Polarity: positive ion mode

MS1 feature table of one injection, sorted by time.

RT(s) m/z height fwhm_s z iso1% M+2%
1035 609.623 2.4e1 7 - - -
1035 525.518 2.1e1 4 - - -
1035 663.660 1.9e1 4 - - -
1036 146.984 4.1e1 10 - - -
1036 102.131 3.4e1 9 - - -
1036 520.478 2.5e1 7 - - -
1036 215.129 1.3e1 3 - - -
1036 606.595 6.0e1 16 - - -
1036 419.319 4.7e1 11 - - -
1036 595.584 3.1e1 3 - - -
1036 574.546 2.5e1 3 - - -
1036 854.448 1.3e1 4 - - -
1037 594.591 4.7e1 3 - - -
1037 568.579 3.7e1 8 - - -
1037 273.169 2.8e1 6 - - -
1037 542.434 1.6e1 4 - - -
1037 578.566 4.3e1 6 - - -
1037 610.627 4.2e1 10 - - -
1037 226.956 2.1e1 12 - - -
1037 675.504 1.3e1 7 - - -
1038 524.518 4.2e1 6 - - -
1038 644.598 3.3e1 5 - - -
1038 371.273 2.8e1 4 - - -
1038 408.369 2.2e1 5 - - -
1038 415.302 2.1e1 4 - - -
1038 565.539 2.0e1 4 - - -
1038 577.564 1.7e1 5 - - -
1038 487.361 4.3e1 10 - - -
1038 488.380 2.2e1 3 - - -
1038 523.498 1.9e1 5 - - -
1038 453.403 1.4e1 5 - - -
1039 736.537 3.9e1 3 1 65 -
1039 579.568 2.3e1 7 - - -
1039 680.477 7.0e1 6 1 56 -
1039 1347.858 4.2e1 6 1 106 -
1039 618.606 3.9e1 3 - - -
1039 766.558 3.4e1 6 - - -
1039 602.559 3.3e1 5 - - -
1039 607.584 3.1e1 8 - - -
1039 537.519 1.8e1 7 - - -
1040 580.574 6.0e1 4 - - -
1040 752.530 5.4e1 6 - - -
1040 1347.885 4.6e1 5 1 81 -
1040 538.526 4.4e1 5 - - -
1040 678.697 2.2e1 3 - - -
1040 102.095 1.5e1 5 - - -
1040 732.507 1.3e1 4 - - -
1040 742.506 4.2e1 3 - - -
1041 592.582 5.2e1 7 - - -
1041 590.562 4.7e1 6 - - -
1041 596.601 4.4e1 8 - - -
1041 619.594 3.3e1 9 - - -
1041 658.621 2.8e1 3 - - -
1041 633.603 2.3e1 7 - - -
1041 492.449 2.1e1 4 - - -
1041 615.481 1.4e1 6 - - -
1041 501.396 1.2e1 4 - - -
1041 566.560 5.1e1 7 1 48 -
1041 401.288 4.9e1 18 - - -
1041 619.437 2.1e1 3 - - -
1041 549.512 1.9e1 3 - - -
1041 535.501 1.8e1 9 - - -
1041 640.600 1.5e1 4 - - -
1041 358.274 1.4e1 5 - - -
1042 592.567 6.1e1 3 - - -
1042 508.477 2.8e1 7 - - -
1042 645.596 2.4e1 3 - - -
1042 542.566 2.4e1 3 - - -
1042 327.246 2.3e1 4 - - -
1042 551.549 2.0e1 4 - - -
1042 933.534 1.3e1 5 - - -
1042 540.555 3.3e1 6 - - -
1042 704.718 1.5e1 9 - - -
1043 552.548 4.9e1 10 - - -
1043 141.960 2.8e1 16 - - -
1043 677.665 2.2e1 7 - - -
1043 658.498 1.5e1 4 - - -
1043 636.640 4.1e1 10 - - -
1043 674.665 2.8e1 5 - - -
1043 265.964 2.7e1 6 - - -
1043 473.336 2.2e1 5 - - -
1043 707.485 1.7e1 4 - - -
1043 393.303 1.2e1 5 - - -
1044 524.513 3.7e1 8 - - -
1044 445.314 3.3e1 5 - - -
1044 526.537 3.1e1 8 - - -
1044 650.660 3.0e1 5 - - -
1044 553.534 2.5e1 6 - - -
1044 631.589 2.2e1 4 - - -
1044 719.547 1.7e1 6 - - -
1044 529.439 1.5e1 5 - - -
1044 528.551 1.3e1 5 - - -
1044 648.638 4.2e1 7 - - -
1044 550.537 4.1e1 10 - - -
1044 652.666 2.7e1 4 - - -
1044 663.665 1.9e1 7 - - -
1044 410.351 1.4e1 6 - - -
1044 136.024 1.4e1 6 - - -
1044 481.437 1.4e1 3 - - -
1045 566.553 4.9e1 5 - - -
1045 524.528 3.5e1 5 - - -
1045 554.566 3.3e1 8 - - -
1045 341.267 2.6e1 5 - - -
1045 594.598 6.3e1 13 - - -
1045 622.627 4.8e1 4 - - -
1045 574.533 2.9e1 14 - - -
1045 391.285 2.3e1 7 - - -
1045 440.359 1.6e1 3 - - -
1046 576.540 4.1e1 7 - - -
1046 635.620 2.9e1 8 - - -
1046 575.526 2.2e1 7 - - -
1046 226.956 1.9e1 3 - - -
1046 654.608 1.5e1 5 - - -
1046 544.469 1.3e1 5 - - -
1046 686.693 1.3e1 3 - - -
1046 580.567 5.3e1 4 - - -
1046 566.569 4.9e1 5 - - -
1046 520.489 2.8e1 7 - - -
1046 619.585 2.4e1 8 - - -
1046 265.968 2.3e1 4 - - -
1046 611.622 1.9e1 5 - - -
1046 927.238 1.4e1 7 - - -
1046 677.677 1.3e1 4 - - -
1047 660.643 2.9e1 8 - - -
1047 441.304 2.8e1 6 - - -
1047 487.363 2.5e1 3 - - -
1047 702.703 1.8e1 5 - - -
1047 410.356 1.7e1 4 - - -
1047 359.238 1.3e1 5 - - -
1047 699.219 6.5e1 4 - - -
1047 622.618 5.1e1 7 - - -
1047 610.611 4.5e1 12 - - -
1047 632.616 4.0e1 5 - - -
1047 443.322 3.1e1 5 - - -
1047 674.654 2.7e1 9 1 56 -
1047 601.538 1.6e1 6 - - -
1048 357.260 5.0e1 10 - - -
1048 273.165 2.5e1 4 - - -
1048 690.691 2.3e1 4 - - -
1048 580.580 6.1e1 9 1 46 -
1048 686.208 5.4e1 6 - - -
1048 401.289 5.3e1 5 - - -
1048 596.619 5.0e1 3 - - -
1048 705.520 3.1e1 5 - - -
1048 775.553 2.7e1 5 - - -
1048 603.550 2.2e1 7 - - -
1048 577.396 1.9e1 5 - - -
1049 606.587 5.5e1 4 - - -
1049 821.584 3.3e1 4 1 70 -
1049 672.641 1.9e1 4 - - -
1049 715.200 1.3e1 3 - - -
1049 562.530 4.4e1 32 - - -
1049 621.608 3.1e1 15 - - -
1049 623.625 2.6e1 3 - - -
1049 532.493 2.3e1 9 - - -
1050 904.509 6.5e1 4 - - -
1050 788.471 4.9e1 4 - - -
1050 566.561 4.9e1 3 1 46 -
1050 1572.028 4.7e1 2 - - -
1050 624.642 4.3e1 10 - - -
1050 401.283 4.2e1 10 - - -
1050 747.412 4.1e1 3 - - -
1050 554.558 3.4e1 6 - - -
1050 560.517 3.1e1 4 - - -
1050 687.197 3.0e1 6 - - -
1050 371.279 2.7e1 4 - - -
1050 406.330 2.4e1 4 - - -
1050 366.317 1.9e1 6 - - -
1050 807.579 6.8e1 5 - - -
1050 726.465 5.8e1 3 - - -
1050 582.588 4.7e1 6 - - -
1050 536.515 4.5e1 22 - - -
1050 646.618 3.8e1 3 - - -
1050 565.533 2.9e1 6 - - -
1050 678.668 2.1e1 7 - - -
1050 692.706 1.7e1 4 - - -
1051 700.218 5.8e1 9 - - -
1051 592.578 5.2e1 5 - - -
1051 638.643 2.8e1 5 - - -
1051 656.616 2.7e1 8 - - -
1051 438.381 1.6e1 5 - - -
1051 546.513 2.5e1 7 - - -
1051 637.657 2.2e1 11 - - -
1051 473.365 2.2e1 6 - - -
1051 567.560 2.1e1 12 - - -
1051 355.281 1.8e1 2 - - -
1051 492.449 1.7e1 11 - - -
1051 261.131 1.7e1 8 - - -
1052 670.598 2.0e1 6 - - -
1052 539.529 1.9e1 5 - - -
1052 410.355 1.9e1 4 - - -
1052 584.503 1.7e1 5 - - -
1052 712.235 1.4e1 3 - - -
1052 608.608 6.1e1 10 - - -
1052 634.617 5.3e1 6 - - -
1052 552.545 5.2e1 23 - - -
1052 564.549 5.2e1 16 - - -
1052 182.189 5.2e1 8 - - -
1052 662.644 3.7e1 4 - - -
1052 633.610 2.3e1 7 - - -
